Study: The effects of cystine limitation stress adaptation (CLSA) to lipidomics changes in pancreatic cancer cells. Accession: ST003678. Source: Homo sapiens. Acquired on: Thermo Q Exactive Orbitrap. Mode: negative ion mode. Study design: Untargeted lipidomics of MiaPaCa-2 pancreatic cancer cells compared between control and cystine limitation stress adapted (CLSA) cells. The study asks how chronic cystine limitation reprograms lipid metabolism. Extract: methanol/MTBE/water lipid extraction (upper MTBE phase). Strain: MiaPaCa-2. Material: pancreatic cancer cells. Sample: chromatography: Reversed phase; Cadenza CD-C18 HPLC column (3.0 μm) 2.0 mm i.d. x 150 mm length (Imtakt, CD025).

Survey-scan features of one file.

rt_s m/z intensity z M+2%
313 391.0017 5.3e4 - -
313 470.1885 5.3e4 - -
313 449.1669 5.2e4 - -
315 387.0270 7.7e4 - -
315 496.2040 7.2e4 - -
315 363.2217 5.6e4 - -
318 258.9162 8.9e4 - -
318 255.1605 7.1e4 - -
318 479.2504 4.7e4 - -
320 449.2915 5.3e5 1 -
320 190.9293 3.8e5 - -
320 449.2553 1.4e5 1 -
320 299.9194 1.4e5 - -
320 189.9323 9.4e4 - -
320 187.9425 9.0e4 - -
320 494.2252 8.5e4 - -
320 146.9395 8.3e4 - -
320 480.2090 6.8e4 - -
320 492.2093 6.5e4 - -
320 190.0154 5.5e4 - -
320 440.1777 5.5e4 - -
320 366.1413 5.3e4 - -
320 311.2232 4.9e4 - -
320 160.9769 4.8e4 - -
322 321.2109 3.6e5 1 -
322 406.1361 5.9e4 - -
322 304.1123 5.5e4 - -
322 511.2399 5.3e4 - -
325 424.1830 6.7e4 - -
325 351.0090 6.2e4 - -
325 259.1552 6.1e4 - -
325 211.1346 6.0e4 - -
325 577.2513 5.1e4 - -
325 183.1034 4.9e4 - -
327 389.2468 1.1e5 - -
327 394.9763 8.7e4 - -
327 467.2633 7.4e4 - -
327 466.3309 6.6e4 - -
327 189.9218 6.4e4 - -
327 326.9042 5.8e4 - -
327 455.0144 5.5e4 - -
327 156.9818 5.4e4 - -
327 491.2497 4.8e4 - -
327 535.2762 4.7e4 - -
330 416.2659 1.3e5 - -
330 553.3621 1.2e5 - -
330 301.1659 6.3e4 - -
330 230.0286 6.1e4 - -
330 323.1352 5.9e4 - -
330 339.0089 5.2e4 - -
330 501.1972 5.0e4 - -
332 443.1545 9.5e4 - -
332 451.2191 7.6e4 - -
332 297.1346 6.1e4 - -
332 450.1623 5.7e4 - -
332 451.0393 5.3e4 - -
332 274.9963 5.2e4 - -
332 457.1710 5.0e4 - -
334 306.1352 1.5e5 - -
334 338.1097 5.6e4 - -
336 459.1493 8.8e4 - -
336 256.9555 6.8e4 - -
336 320.0990 6.8e4 - -
336 341.1244 6.3e4 - -
336 376.1705 5.5e4 - -
336 390.1408 5.1e4 - -
336 592.3251 5.0e4 - -
337 239.2021 1.1e5 - -
337 465.1984 8.3e4 - -
337 343.2493 6.5e4 - -
337 363.1303 5.9e4 - -
337 271.1552 5.2e4 - -
337 549.2180 5.1e4 - -
337 468.1730 4.8e4 - -
337 545.2232 4.8e4 - -
337 554.3477 4.7e4 - -
339 550.3513 1.4e5 1 -
339 299.2594 1.1e5 - -
339 466.2815 1.0e5 - -
339 254.9394 6.6e4 - -
339 575.2723 5.5e4 - -
339 349.1144 5.4e4 - -
342 186.0860 6.1e4 - -
342 325.2752 5.9e4 - -
342 369.1559 4.7e4 - -
344 228.0284 7.0e4 - -
344 222.9841 5.3e4 - -
344 554.2483 5.2e4 - -
346 333.2075 1.0e5 - -
346 308.9985 1.0e5 - -
346 163.0410 6.6e4 - -
346 241.0334 5.9e4 - -
346 242.1767 5.3e4 - -
346 437.0240 5.3e4 - -
346 443.1928 5.2e4 - -
346 495.2451 4.9e4 - -
346 162.0206 4.8e4 - -
347 241.2178 7.4e4 - -
347 371.1352 6.0e4 - -
347 918.9950 5.1e4 - -
350 150.0028 1.1e5 - -
350 361.1873 7.8e4 - -
350 436.1465 5.2e4 - -
350 380.1203 5.2e4 - -
351 206.9735 1.5e5 - -
351 523.2400 6.9e4 - -
351 561.2567 4.6e4 - -
354 371.2922 5.5e4 - -
354 400.9101 4.8e4 - -
355 594.3402 1.5e5 - -
355 343.1768 6.9e4 - -
355 555.2672 6.2e4 - -
355 159.0307 6.1e4 - -
359 329.2337 9.9e4 - -
359 651.3254 5.5e4 - -
359 390.1408 5.2e4 - -
361 276.0350 9.1e4 - -
361 727.3420 7.3e4 - -
361 480.2092 6.5e4 - -
361 319.0026 6.3e4 - -
361 517.2293 6.0e4 - -
361 249.0982 6.0e4 - -
361 183.1034 5.7e4 - -
361 221.0672 5.7e4 - -
361 379.1978 4.9e4 - -
363 552.3671 3.2e5 1 -
363 159.9765 1.8e5 - -
363 191.9471 5.0e4 - -
363 346.1592 4.8e4 - -
366 405.2322 1.2e5 - -
366 160.9364 1.1e5 - -
366 269.1395 5.5e4 - -
368 547.2394 9.9e4 - -
368 554.3478 7.5e4 - -
368 219.1032 6.2e4 - -
368 257.0058 5.3e4 - -
368 487.2189 5.1e4 - -
368 361.1143 4.9e4 - -
370 292.1921 9.2e4 - -
370 501.1970 7.1e4 - -
370 362.2189 7.0e4 - -
370 299.9194 5.9e4 - -
370 222.9842 5.4e4 - -
370 566.2472 5.4e4 - -
370 297.9592 5.3e4 - -
370 609.2793 5.2e4 - -
370 413.1444 4.9e4 - -
372 425.2915 3.5e5 1 -
372 462.2997 2.2e5 1 -
372 387.2758 1.7e5 - -
372 461.1664 6.0e4 - -
372 497.2242 5.5e4 - -
374 442.2814 8.5e4 - -
374 179.0358 6.0e4 - -
374 419.0335 5.9e4 - -
374 455.0146 5.3e4 - -
377 373.2388 1.2e5 - -
377 506.2867 1.1e5 - -
377 447.1504 7.0e4 - -
377 403.1235 6.8e4 - -
377 424.1465 5.9e4 - -
377 399.1663 5.3e4 - -
379 271.2279 4.4e5 1 -
379 186.1143 7.1e4 - -
379 519.2080 6.5e4 - -
379 522.2197 5.4e4 - -
379 299.1866 4.8e4 - -
381 401.1073 1.0e5 - -
381 565.2517 7.2e4 - -
381 336.1304 5.2e4 - -
383 464.3153 3.0e5 1 -
383 505.1920 6.4e4 - -
383 150.0569 5.7e4 - -
383 568.2622 4.9e4 - -
383 453.1984 4.8e4 - -
383 457.2081 4.7e4 - -
385 489.1977 8.9e4 - -
385 561.2194 6.2e4 - -
385 190.0154 6.2e4 - -
385 498.2199 5.7e4 - -
385 491.2503 5.6e4 - -
385 333.0181 4.9e4 - -
387 344.2811 2.2e5 1 -
387 537.3675 2.1e5 1 -
387 299.2595 1.8e5 - -
387 361.2714 7.8e4 - -
387 530.3256 6.3e4 - -
387 538.3514 6.1e4 - -
387 583.2620 5.7e4 - -
387 485.0020 5.7e4 - -
387 348.1300 4.7e4 - -
389 343.2494 6.9e4 - -
389 301.1661 5.9e4 - -
391 202.0810 6.2e4 - -
391 211.1347 5.4e4 - -
393 390.2687 8.1e4 - -
393 436.1469 5.4e4 - -
393 366.1046 5.1e4 - -
393 281.0257 5.0e4 - -
393 579.2674 4.9e4 - -
